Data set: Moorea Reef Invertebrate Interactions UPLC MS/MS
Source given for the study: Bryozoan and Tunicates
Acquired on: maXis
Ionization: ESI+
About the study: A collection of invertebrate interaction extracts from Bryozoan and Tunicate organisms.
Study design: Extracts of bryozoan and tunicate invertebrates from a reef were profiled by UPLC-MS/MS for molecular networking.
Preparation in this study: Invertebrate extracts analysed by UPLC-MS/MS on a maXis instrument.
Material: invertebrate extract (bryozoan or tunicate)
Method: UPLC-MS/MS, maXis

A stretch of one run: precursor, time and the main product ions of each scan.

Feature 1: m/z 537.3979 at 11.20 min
"m/z","intensità"
"96.0925","23"
"129.9803","30"
"158.9588","23"
"193.0831","26"
"197.9724","22"
"198.9895","40"
"200.9515","36"
"226.9435","24"
"238.1713","28"
"256.2659","29"
"264.2812","30"
"277.1909","21"
"279.1846","26"
"284.2656","30"
"285.2961","19"
"298.9266","24"
"311.2871","26"
"312.8788","30"
"319.1547","25"
"331.0967","24"
"350.1948","23"
"350.8130","21"
"377.2319","23"
"402.8035","23"
"404.3138","20"
"416.8474","23"
"434.8900","21"
"437.2699","25"
"469.3298","37"
"516.2780","22"
"534.3294","26"
"534.4857","19"
"535.2723","21"
"535.3360","20"
"535.5193","37"
"537.3915","100"

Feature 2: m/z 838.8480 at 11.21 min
"m/z","intensità"
"53.9310","6"
"90.9796","8"
"158.9626","8"
"163.1258","6"
"173.0776","13"
"174.1900","6"
"175.0784","6"
"175.1389","7"
"177.1583","7"
"184.0707","6"
"217.9348","6"
"224.2071","8"
"226.9495","41"
"294.9346","13"
"353.2159","6"
"362.9264","31"
"363.9333","7"
"364.9280","6"
"430.9123","100"
"430.9581","8"
"431.9146","9"
"498.8991","41"
"500.8961","6"
"531.2715","8"
"544.9141","6"
"566.8817","25"
"567.8930","6"
"577.3828","6"
"595.5120","6"
"620.0673","6"
"635.8719","6"
"648.4471","6"
"685.4265","6"
"700.8528","5"
"701.3953","7"
"835.6503","6"

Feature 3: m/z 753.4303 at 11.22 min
"m/z","intensità"
"123.0458","6"
"158.9612","6"
"216.9553","7"
"221.1500","6"
"226.9498","9"
"264.1776","9"
"266.2895","8"
"267.1666","7"
"293.2385","6"
"309.2550","6"
"362.9260","6"
"367.3080","7"
"383.3834","8"
"408.3670","6"
"410.3469","6"
"424.4878","7"
"479.3445","6"
"521.3517","6"
"549.0961","6"
"577.5692","7"
"599.5300","7"
"618.5823","6"
"627.5380","6"
"646.2306","6"
"671.1298","7"
"685.4341","100"
"685.6765","6"
"686.4363","46"
"686.5214","7"
"687.4448","15"
"708.4991","7"
"749.5076","6"
"749.6750","7"
"750.5739","7"
"751.5332","6"
"751.6072","9"

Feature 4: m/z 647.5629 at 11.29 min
"m/z","intensità"
"106.9503","24"
"153.0561","24"
"171.1371","21"
"226.9549","37"
"227.9538","24"
"233.2028","28"
"242.9340","30"
"243.9329","22"
"247.2399","18"
"262.8952","16"
"275.2597","20"
"311.9394","27"
"341.3008","33"
"360.2664","15"
"375.2595","18"
"382.8882","18"
"410.9225","15"
"469.9708","21"
"480.8340","15"
"501.4708","20"
"506.4269","15"
"507.5107","23"
"522.3912","20"
"540.0627","24"
"542.8721","22"
"543.1733","19"
"581.4752","21"
"605.4290","30"
"615.3650","22"
"628.5991","15"
"643.5876","26"
"644.4911","19"
"644.5735","21"
"645.5823","20"
"645.6227","21"
"647.5632","100"

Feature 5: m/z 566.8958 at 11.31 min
"m/z","intensità"
"119.0848","5"
"133.0984","4"
"158.9638","35"
"161.0215","4"
"161.9769","4"
"167.9441","4"
"197.1613","6"
"213.0994","6"
"218.0286","4"
"226.9504","100"
"227.0031","5"
"227.9617","8"
"228.9533","9"
"230.9367","4"
"250.2674","4"
"262.2477","4"
"280.2620","4"
"282.3135","4"
"283.2584","6"
"284.2912","8"
"285.2889","4"
"286.2943","4"
"311.2944","6"
"311.3534","4"
"312.3158","4"
"313.3286","5"
"341.2963","4"
"437.1736","4"
"452.8315","4"
"517.2765","4"
"536.5670","4"
"563.5208","4"
"564.3946","4"
"564.5151","4"
"565.3243","4"
"565.3683","7"

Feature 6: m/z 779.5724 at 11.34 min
"m/z","intensità"
"90.9721","15"
"122.0941","19"
"145.0985","14"
"158.9679","18"
"184.0696","26"
"211.0828","18"
"216.9369","16"
"226.9480","26"
"242.8743","15"
"242.9208","16"
"268.9664","18"
"293.2271","21"
"294.9366","16"
"315.0308","15"
"328.2027","18"
"362.9170","14"
"380.2145","15"
"384.2898","15"
"385.2714","33"
"387.2870","19"
"388.2889","15"
"392.2866","35"
"495.2802","22"
"498.3125","17"
"498.9077","16"
"600.5688","24"
"647.4725","18"
"647.5508","26"
"647.6116","14"
"648.5464","14"
"663.4341","25"
"697.8940","15"
"702.8525","16"
"751.0125","16"
"777.5619","15"
"779.5669","100"

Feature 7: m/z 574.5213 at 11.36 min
"m/z","intensità"
"125.0238","10"
"152.0686","11"
"158.9648","10"
"226.9521","13"
"237.1009","12"
"265.9616","14"
"284.2518","11"
"298.9238","11"
"301.1311","11"
"301.2139","14"
"317.2100","18"
"360.1951","11"
"362.3045","15"
"371.1604","14"
"372.1954","12"
"398.8766","11"
"400.2641","10"
"404.9294","12"
"407.2059","14"
"423.1975","11"
"431.3088","14"
"434.8893","12"
"461.3317","11"
"485.4249","12"
"487.3154","12"
"487.3681","11"
"499.3535","12"
"559.4205","11"
"562.6381","10"
"571.3429","17"
"571.5038","32"
"571.5473","9"
"572.3489","11"
"572.5035","13"
"574.5163","100"

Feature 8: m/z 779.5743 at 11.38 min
"m/z","intensità"
"123.1186","36"
"158.9662","43"
"159.1242","38"
"181.1194","31"
"184.0735","58"
"211.0922","56"
"214.1665","31"
"217.2043","30"
"220.9608","34"
"226.9497","100"
"241.1517","31"
"260.2347","51"
"294.9268","31"
"307.2826","38"
"339.2896","33"
"362.9196","33"
"378.9178","28"
"385.2827","53"
"387.2888","39"
"393.2956","38"
"430.9139","50"
"446.8795","31"
"515.8800","31"
"515.9161","27"
"556.8272","52"
"570.5449","30"
"592.8406","27"
"601.5506","28"
"641.5570","31"
"642.6104","28"
"647.5553","81"
"648.5634","28"
"763.6461","33"
"775.5718","28"
"775.6549","28"
"779.5682","80"

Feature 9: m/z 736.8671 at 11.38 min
"m/z","intensità"
"158.9687","29"
"184.0650","34"
"185.0756","25"
"206.0169","23"
"213.1693","24"
"226.9499","70"
"235.1390","29"
"238.7855","18"
"293.2146","22"
"294.9337","26"
"321.1617","22"
"362.9196","62"
"362.9563","23"
"363.2519","26"
"363.6728","31"
"401.9255","17"
"423.3493","18"
"430.9137","100"
"462.8713","21"
"465.2192","42"
"498.9009","21"
"532.9277","30"
"566.8832","18"
"569.5572","21"
"578.4969","21"
"579.4971","18"
"634.8799","22"
"673.5073","20"
"733.5144","37"
"733.5917","21"
"734.5181","42"
"734.5903","35"
"734.6605","20"

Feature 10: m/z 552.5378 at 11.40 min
"m/z","intensità"
"63.0568","19"
"120.0807","20"
"135.0002","15"
"158.9607","24"
"177.0889","20"
"205.0810","19"
"218.2015","18"
"224.9396","17"
"226.9479","32"
"233.9778","16"
"252.2752","32"
"253.2681","20"
"262.2761","20"
"264.2676","100"
"264.7396","18"
"265.2653","46"
"268.3003","34"
"269.3158","17"
"270.2436","15"
"278.2771","28"
"282.2791","25"
"297.2773","16"
"313.2965","22"
"329.0684","17"
"348.9887","24"
"352.0459","16"
"372.8165","22"
"383.0396","18"
"395.2691","16"
"404.9045","20"
"421.2676","20"
"452.2213","17"
"465.2479","20"
"519.2949","17"
"521.3047","17"
"550.6239","47"

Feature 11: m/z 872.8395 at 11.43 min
"m/z","intensità"
"50.9002","37"
"123.0899","34"
"226.9487","67"
"249.1046","37"
"270.9837","46"
"278.1219","42"
"280.9818","40"
"295.9352","36"
"362.9212","37"
"363.2480","43"
"430.9156","100"
"445.2200","38"
"464.9059","43"
"500.3631","33"
"532.4042","45"
"619.3738","46"
"634.9842","37"
"647.5658","39"
"681.6198","38"
"684.8015","37"
"734.5794","42"
"735.5015","35"
"740.7485","33"
"744.5372","42"
"751.0640","33"
"763.8401","32"
"770.8760","32"
"775.9427","44"
"782.6110","35"
"790.3922","45"
"801.6942","42"
"808.5475","44"
"809.6713","36"
"827.6771","35"
"855.8423","38"
"870.5565","35"

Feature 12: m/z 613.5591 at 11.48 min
"m/z","intensità"
"147.1112","60"
"158.9711","85"
"163.1409","67"
"187.1185","85"
"200.9468","63"
"203.0641","92"
"220.1218","60"
"225.1490","100"
"226.9466","60"
"257.2312","60"
"269.2968","92"
"270.9836","69"
"281.3186","85"
"283.2534","69"
"284.2723","75"
"285.2923","56"
"340.1436","81"
"347.2268","92"
"405.3298","87"
"433.3602","65"
"438.2847","63"
"489.8391","60"
"496.0656","77"
"515.4822","65"
"541.1641","67"
"545.3828","50"
"554.5623","71"
"566.5419","52"
"610.1125","73"
"611.2775","48"
"611.3547","75"
"611.3954","62"
"611.4446","52"
"611.5261","92"

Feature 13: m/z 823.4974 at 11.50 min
"m/z","intensità"
"90.9741","20"
"116.0718","16"
"158.1519","21"
"158.9672","35"
"166.0009","18"
"172.8246","14"
"184.0705","45"
"226.9480","100"
"227.9537","16"
"228.1039","15"
"228.2271","15"
"256.2747","18"
"275.2101","15"
"282.9718","16"
"304.1236","16"
"333.3071","20"
"352.8997","22"
"362.9279","23"
"366.1797","18"
"403.2735","16"
"410.1808","16"
"440.2474","16"
"482.8378","22"
"518.2941","18"
"565.4622","15"
"570.8700","16"
"631.8994","14"
"633.4904","18"
"695.5851","14"
"728.3328","14"
"757.6743","17"
"761.4879","14"
"804.5486","14"
"811.3176","16"
"819.5986","14"
"821.5300","38"

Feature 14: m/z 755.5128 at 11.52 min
"m/z","intensità"
"94.8814","12"
"117.0510","12"
"158.9608","10"
"181.9981","14"
"184.0727","12"
"219.0340","11"
"226.9476","31"
"267.2051","13"
"270.9702","16"
"312.3224","16"
"339.2267","12"
"352.9387","13"
"366.3092","22"
"472.1897","10"
"475.3067","13"
"502.8721","14"
"563.4824","13"
"588.4648","10"
"592.7717","15"
"598.5287","12"
"616.5546","11"
"619.5237","100"
"619.5720","11"
"620.5316","33"
"621.5262","29"
"622.1877","12"
"633.7809","10"
"681.6031","12"
"685.4355","15"
"689.5189","10"
"696.3514","13"
"751.6407","21"
"753.5560","18"
"753.6036","13"
"753.6831","13"
"755.5048","18"

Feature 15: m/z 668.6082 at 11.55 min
"m/z","intensità"
"107.0531","54"
"158.9611","39"
"213.7793","45"
"226.9523","93"
"242.9215","45"
"245.1555","39"
"248.1605","47"
"283.2630","51"
"284.2708","55"
"294.9415","53"
"300.9240","43"
"311.2972","85"
"325.0512","45"
"329.1304","49"
"338.1838","40"
"340.3490","42"
"341.2926","44"
"344.2643","45"
"348.3172","38"
"351.1813","50"
"362.2477","38"
"362.9276","38"
"381.3023","66"
"382.3595","38"
"420.8644","43"
"432.9669","55"
"570.8676","43"
"573.2366","42"
"577.3966","49"
"597.6539","39"
"641.9697","45"
"648.9328","51"
"665.4302","46"
"665.5118","39"
"666.6353","100"
"668.6064","88"

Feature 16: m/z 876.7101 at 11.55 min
"m/z","intensità"
"143.1077","52"
"145.1205","39"
"158.9628","49"
"208.0429","49"
"217.1221","42"
"223.1479","41"
"226.9499","93"
"277.1745","39"
"281.1951","39"
"287.1362","41"
"335.1220","44"
"347.2786","53"
"361.2906","53"
"362.9205","83"
"376.3202","52"
"430.9185","40"
"436.2508","41"
"441.3672","100"
"445.3163","40"
"448.9038","42"
"466.2704","39"
"500.3603","45"
"546.2795","50"
"565.4014","41"
"566.8842","56"
"582.8195","45"
"592.4310","60"
"592.5350","43"
"595.4290","44"
"605.4022","58"
"724.6454","42"
"731.5526","43"
"754.6054","51"
"770.8591","46"
"873.6752","53"
"873.7546","46"

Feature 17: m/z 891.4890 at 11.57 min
"m/z","intensità"
"157.1182","9"
"158.9628","11"
"198.8432","11"
"226.9497","100"
"227.9479","10"
"243.1259","8"
"277.1472","8"
"294.9344","38"
"297.0308","8"
"362.9225","8"
"382.2814","7"
"409.1384","8"
"430.9534","8"
"493.0352","12"
"507.3405","9"
"553.3118","8"
"556.8638","13"
"556.9811","10"
"592.2541","11"
"617.2635","10"
"619.3681","15"
"619.6398","8"
"620.3713","10"
"621.3795","8"
"626.3572","11"
"692.8238","8"
"759.5247","8"
"762.8391","10"
"768.6291","8"
"796.8011","10"
"811.6071","8"
"820.5787","9"
"821.6643","9"
"827.5159","11"
"889.4832","8"
"889.6366","14"

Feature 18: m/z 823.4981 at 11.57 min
"m/z","intensità"
"91.8851","19"
"98.1228","19"
"118.0776","23"
"118.1295","16"
"144.1588","21"
"157.9970","22"
"158.9620","100"
"159.9756","27"
"164.0069","27"
"184.0719","61"
"186.0805","15"
"196.9853","25"
"197.9803","23"
"203.0339","18"
"226.9494","77"
"227.9539","16"
"256.2589","21"
"381.9081","16"
"383.2191","19"
"416.9805","19"
"420.8763","16"
"430.9203","42"
"435.2457","21"
"460.3322","20"
"465.2270","19"
"479.2566","24"
"522.5231","29"
"621.4135","20"
"639.3463","17"
"678.9162","16"
"740.5040","16"
"743.5489","18"
"757.6074","20"
"759.2726","20"
"820.5531","19"
"821.5150","25"

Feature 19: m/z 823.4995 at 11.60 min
"m/z","intensità"
"150.1320","9"
"158.9624","69"
"184.0698","36"
"185.0696","9"
"217.1861","10"
"221.1020","10"
"223.0939","19"
"226.9499","100"
"278.8546","10"
"279.9684","9"
"289.1917","10"
"312.3607","9"
"320.0353","9"
"327.1048","10"
"334.9174","13"
"361.1197","10"
"362.9210","15"
"363.2166","9"
"373.2082","9"
"391.2813","9"
"420.8798","9"
"430.9226","14"
"460.2845","13"
"466.2264","10"
"513.1804","9"
"525.8967","12"
"550.5540","9"
"635.3233","10"
"652.7979","9"
"675.4732","9"
"691.4832","10"
"755.5059","9"
"802.5425","9"
"805.5400","9"
"820.6469","9"
"821.6649","13"

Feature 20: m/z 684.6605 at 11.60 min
"m/z","intensità"
"95.0848","9"
"103.0755","8"
"123.1160","11"
"124.0890","12"
"163.0744","11"
"164.0079","11"
"261.2720","9"
"276.9415","15"
"293.2750","8"
"311.2895","9"
"325.2824","12"
"352.8822","10"
"362.9172","10"
"363.3493","10"
"364.3243","10"
"380.1798","11"
"391.2734","9"
"408.2331","8"
"431.3739","11"
"438.2961","8"
"500.2372","10"
"542.4636","8"
"548.5072","14"
"557.8162","10"
"560.8361","8"
"563.5288","12"
"572.4879","10"
"598.5767","11"
"615.4777","9"
"616.8008","8"
"619.5259","100"
"620.5269","39"
"621.5353","12"
"681.5782","14"
"682.5559","15"

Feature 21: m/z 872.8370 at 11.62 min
"m/z","intensità"
"115.0987","23"
"119.0953","20"
"138.8729","27"
"166.1237","22"
"201.1662","21"
"226.9496","100"
"227.1793","18"
"227.9504","21"
"243.9479","27"
"270.9762","20"
"275.1714","27"
"291.2041","21"
"362.9170","22"
"424.1993","23"
"430.9142","24"
"498.9165","23"
"500.3658","19"
"567.8949","24"
"593.4293","18"
"603.4719","19"
"617.3652","18"
"666.9088","19"
"670.8644","18"
"722.5834","19"
"734.5876","23"
"736.5890","21"
"805.6270","20"
"809.5667","20"
"826.5238","20"
"826.6389","28"
"838.8181","18"
"868.8215","25"
"869.4799","21"
"869.6260","18"
"869.6669","24"
"869.7905","25"

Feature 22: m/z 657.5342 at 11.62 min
"m/z","intensità"
"134.0888","42"
"147.1155","25"
"226.9455","100"
"265.1732","31"
"297.2838","22"
"307.9644","26"
"309.2153","41"
"313.1836","39"
"340.3186","31"
"350.6512","40"
"364.2178","29"
"366.8874","29"
"385.2659","23"
"391.2889","29"
"393.1876","26"
"416.3584","27"
"431.2704","32"
"453.2873","26"
"455.3689","29"
"459.4056","31"
"500.4757","59"
"500.5055","41"
"510.1118","33"
"516.3254","30"
"518.4828","57"
"519.4794","35"
"522.8903","24"
"527.5123","40"
"541.5280","35"
"558.5300","29"
"574.3298","23"
"616.5139","30"
"617.4823","24"
"654.5925","26"
"655.4172","24"
"655.5962","55"

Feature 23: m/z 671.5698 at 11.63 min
"m/z","intensità"
"123.0431","32"
"158.9597","44"
"167.0043","28"
"200.9548","29"
"207.1341","21"
"226.8449","26"
"226.9490","40"
"229.9911","27"
"257.1636","26"
"257.1892","22"
"260.1642","21"
"264.2900","21"
"264.9144","23"
"283.2599","74"
"290.1227","22"
"294.9568","24"
"312.3011","25"
"319.1785","21"
"329.0864","24"
"336.9261","28"
"362.7772","22"
"362.9190","46"
"365.3033","23"
"371.3126","23"
"383.3745","24"
"407.3255","24"
"430.9052","56"
"431.9139","26"
"516.5067","27"
"516.5519","31"
"560.4972","23"
"617.5126","28"
"653.6165","22"
"668.5978","90"
"669.5823","73"
"671.5627","100"

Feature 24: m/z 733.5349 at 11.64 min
"m/z","intensità"
"100.0749","30"
"106.0551","38"
"158.9615","50"
"176.7926","36"
"184.0699","43"
"186.0748","38"
"220.8508","41"
"226.9516","100"
"256.7619","42"
"256.9755","36"
"276.9317","31"
"351.2813","36"
"362.9316","38"
"411.9186","37"
"430.9217","47"
"458.2004","42"
"477.3291","33"
"498.9001","40"
"576.8604","34"
"578.5336","37"
"620.5212","55"
"629.5813","41"
"634.8824","29"
"641.5703","34"
"647.5440","32"
"665.5226","62"
"667.6184","32"
"668.4615","31"
"668.6312","34"
"676.4734","55"
"697.8054","29"
"700.4138","38"
"713.5609","32"
"730.6262","33"
"731.5350","30"
"731.6857","38"

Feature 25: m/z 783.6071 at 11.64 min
"m/z","intensità"
"122.0942","31"
"124.0846","35"
"158.9675","35"
"177.1631","34"
"182.0757","62"
"182.9625","38"
"204.1763","38"
"218.0194","35"
"226.9491","100"
"242.9397","28"
"244.2061","29"
"288.1510","30"
"362.9171","82"
"369.3568","32"
"390.3122","28"
"405.2891","36"
"406.3065","31"
"430.9091","41"
"448.8439","28"
"465.2093","35"
"474.9637","28"
"509.2050","28"
"511.2990","33"
"542.8484","33"
"559.4711","40"
"566.8721","28"
"646.5488","33"
"648.5455","33"
"674.7964","35"
"714.5494","29"
"726.5192","28"
"755.5221","32"
"780.5061","30"
"781.6218","29"
"781.7090","33"
"781.8693","34"

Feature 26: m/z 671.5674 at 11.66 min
"m/z","intensità"
"207.0970","32"
"209.1285","27"
"226.9548","100"
"260.2382","30"
"264.9276","31"
"283.2664","62"
"287.1562","35"
"311.2983","29"
"312.2932","30"
"320.2422","33"
"333.2837","33"
"349.2752","30"
"351.3524","37"
"362.9271","51"
"363.9339","31"
"389.2583","28"
"402.0803","34"
"405.2572","28"
"406.9126","27"
"413.2805","33"
"430.9021","66"
"437.3353","28"
"516.4982","31"
"526.5773","34"
"537.3483","35"
"583.5906","28"
"585.4435","38"
"611.3898","27"
"612.4575","28"
"630.4805","28"
"662.5871","28"
"668.6111","66"
"668.6597","40"
"669.4100","27"
"669.6014","43"
"669.6595","55"

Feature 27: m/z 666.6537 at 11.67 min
"m/z","intensità"
"78.9551","16"
"140.0476","15"
"158.9644","22"
"172.1142","15"
"191.0264","14"
"211.1785","19"
"216.9285","19"
"226.9497","100"
"243.9453","18"
"256.9566","17"
"270.9767","24"
"283.2628","29"
"284.2655","17"
"294.9361","14"
"307.2953","14"
"311.2906","13"
"312.3050","20"
"312.3506","14"
"329.2393","17"
"338.3115","13"
"341.6525","16"
"362.9222","14"
"362.9509","14"
"363.9339","16"
"372.6825","13"
"389.6783","18"
"413.2239","16"
"423.2912","15"
"498.9042","17"
"523.4697","22"
"555.5128","13"
"589.7635","16"
"663.4474","14"
"663.6104","26"
"664.4865","19"
"664.6149","13"

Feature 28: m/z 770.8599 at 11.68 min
"m/z","intensità"
"147.0819","5"
"158.9620","19"
"174.0346","6"
"175.9659","5"
"184.0729","10"
"192.2322","5"
"207.9908","5"
"226.9510","100"
"227.0057","4"
"237.8882","5"
"242.9241","4"
"254.9803","4"
"267.2796","5"
"294.9376","21"
"306.1977","4"
"327.7744","5"
"337.2767","4"
"362.9240","52"
"362.9964","6"
"363.9315","8"
"379.2963","5"
"385.2734","4"
"417.3984","6"
"430.9133","56"
"431.9131","10"
"434.2582","5"
"456.3206","5"
"467.3955","5"
"491.2520","5"
"503.2357","5"
"564.3745","6"
"705.6348","5"
"709.5499","4"
"767.6085","6"
"767.7793","5"
"768.5504","7"

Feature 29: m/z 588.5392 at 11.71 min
"m/z","intensità"
"121.9755","44"
"130.1568","30"
"136.0514","52"
"164.1149","45"
"175.0357","55"
"197.0994","58"
"226.9484","83"
"227.9595","33"
"237.1126","29"
"240.2715","38"
"257.2688","44"
"265.9610","53"
"273.0561","40"
"274.2208","44"
"283.2025","44"
"285.2878","30"
"301.1822","34"
"311.2930","35"
"320.9540","28"
"323.1348","38"
"331.2570","38"
"349.1967","50"
"363.2394","38"
"366.9028","34"
"383.1524","42"
"385.2615","32"
"386.1834","36"
"395.3363","36"
"447.2986","30"
"455.3182","30"
"520.0383","44"
"557.3324","35"
"585.5439","34"
"586.4896","46"
"586.5791","42"
"588.5377","100"

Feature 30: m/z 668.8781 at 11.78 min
"m/z","intensità"
"93.9984","43"
"132.9886","27"
"158.9623","34"
"218.9140","33"
"226.9520","100"
"240.0938","33"
"312.2953","30"
"312.3340","36"
"354.9118","26"
"362.9229","69"
"362.9642","26"
"363.9351","26"
"378.8913","29"
"396.9176","29"
"430.0757","30"
"430.9102","85"
"449.3938","40"
"464.9282","26"
"466.2343","23"
"467.2513","29"
"467.3072","27"
"469.8819","26"
"470.3217","26"
"488.8721","24"
"489.0700","33"
"498.9061","24"
"502.9211","26"
"524.4794","29"
"530.4819","31"
"568.9032","28"
"665.4066","39"
"665.4972","40"
"665.6082","31"
"666.6394","97"
